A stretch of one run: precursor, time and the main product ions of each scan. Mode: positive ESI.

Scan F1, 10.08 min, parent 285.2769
285.2790 / 74; 283.1448 / 72
279.0736 / 81; 275.9006 / 80
260.8862 / 100; 257.1480 / 50
240.9331 / 80; 223.0351 / 26
214.9181 / 48; 213.0925 / 41
210.0527 / 61; 179.1783 / 87
173.1500 / 61; 154.9796 / 74
145.1140 / 98; 143.9105 / 59
138.0850 / 52; 123.1151 / 67

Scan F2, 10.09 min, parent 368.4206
368.4235 / 100; 366.1577 / 21
356.1719 / 14; 353.8655 / 15
349.7775 / 25; 348.2737 / 19
342.9986 / 21; 334.6673 / 13
326.1581 / 15; 322.8701 / 15
313.7688 / 13; 277.1086 / 17
269.1158 / 16; 247.2392 / 16
233.0707 / 26; 232.0266 / 14
220.9405 / 16; 131.0048 / 19

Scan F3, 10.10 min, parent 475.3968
475.4013 / 100; 457.4024 / 68
456.7513 / 59; 453.6598 / 34
447.2473 / 39; 441.3653 / 58
425.3886 / 50; 421.9350 / 28
413.8504 / 27; 412.1313 / 53
405.1866 / 59; 393.1616 / 35
361.2802 / 36; 357.3225 / 33
351.3355 / 50; 326.9784 / 30
277.0790 / 27; 268.9169 / 62

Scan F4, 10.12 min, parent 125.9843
124.1020 / 36; 124.0844 / 100
118.9656 / 26; 110.0141 / 41

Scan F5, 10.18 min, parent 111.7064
102.0993 / 40; 101.0102 / 100
98.0653 / 76; 92.0064 / 84
76.8828 / 69

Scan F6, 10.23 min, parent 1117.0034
1092.4988 / 16; 1073.6276 / 32
1070.5775 / 19; 1062.9001 / 26
1039.9951 / 31; 978.6774 / 20
925.5820 / 13; 915.0154 / 30
716.7310 / 12; 637.0695 / 4
329.1161 / 32; 306.9037 / 24
220.9327 / 28; 196.0334 / 23
194.0316 / 100

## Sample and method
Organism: Homo sapiens
Acquired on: maXis
Extract: ethanol-water (1:1)
Method: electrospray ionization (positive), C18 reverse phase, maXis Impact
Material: skin swab
Clinical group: healthy
Project: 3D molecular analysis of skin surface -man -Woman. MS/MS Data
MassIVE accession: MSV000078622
